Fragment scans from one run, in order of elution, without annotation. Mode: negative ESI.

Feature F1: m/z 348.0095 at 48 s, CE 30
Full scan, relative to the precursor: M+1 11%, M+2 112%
m/z=78.919 i=100

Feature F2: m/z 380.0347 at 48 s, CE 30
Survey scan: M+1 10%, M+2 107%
m/z=78.919 i=100, m/z=130.014 i=7

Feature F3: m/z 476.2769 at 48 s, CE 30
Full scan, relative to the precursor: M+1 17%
m/z=192.004 i=9, m/z=283.264 i=100, m/z=419.281 i=5, m/z=476.276 i=28

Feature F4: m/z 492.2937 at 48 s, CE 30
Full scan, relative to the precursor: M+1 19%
m/z=78.918 i=6, m/z=97.027 i=18, m/z=115.039 i=4, m/z=143.035 i=100, m/z=161.044 i=17, m/z=259.247 i=5, m/z=303.232 i=69

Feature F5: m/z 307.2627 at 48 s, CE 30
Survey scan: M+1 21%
m/z=78.919 i=1, m/z=289.252 i=1, m/z=307.265 i=100

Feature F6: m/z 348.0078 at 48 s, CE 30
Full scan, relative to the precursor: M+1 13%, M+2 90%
m/z=78.919 i=100

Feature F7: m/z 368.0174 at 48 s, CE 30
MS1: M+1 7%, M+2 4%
m/z=78.922 i=5, m/z=80.916 i=100

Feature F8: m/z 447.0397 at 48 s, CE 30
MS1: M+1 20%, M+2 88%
m/z=78.919 i=100, m/z=141.045 i=4, m/z=219.072 i=4

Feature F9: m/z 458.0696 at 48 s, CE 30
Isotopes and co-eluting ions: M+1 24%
m/z=80.917 i=41, m/z=126.056 i=100

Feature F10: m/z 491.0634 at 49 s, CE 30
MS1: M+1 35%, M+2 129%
m/z=78.919 i=100, m/z=80.917 i=4, m/z=97.032 i=4, m/z=143.035 i=5, m/z=302.219 i=10, m/z=305.233 i=5

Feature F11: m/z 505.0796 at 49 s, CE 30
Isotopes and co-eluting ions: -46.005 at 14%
m/z=78.919 i=100, m/z=80.918 i=9, m/z=253.222 i=7, m/z=301.215 i=7, m/z=303.102 i=6

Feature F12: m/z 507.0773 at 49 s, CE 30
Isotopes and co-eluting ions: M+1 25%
m/z=80.917 i=100, m/z=251.205 i=6, m/z=253.220 i=39, m/z=283.243 i=7

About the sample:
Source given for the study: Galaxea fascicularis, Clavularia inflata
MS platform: ABI Sciex 6600 TripleTOF
Time: 72 h
Method: HILIC, negative mode
Material: whole coral holobiont
Treatment: control (27 °C)
Study: Lineage-Specific Thermal Tolerance Mechanisms in Stony and Soft Corals: Insights from Photophysiology and Metabolomics
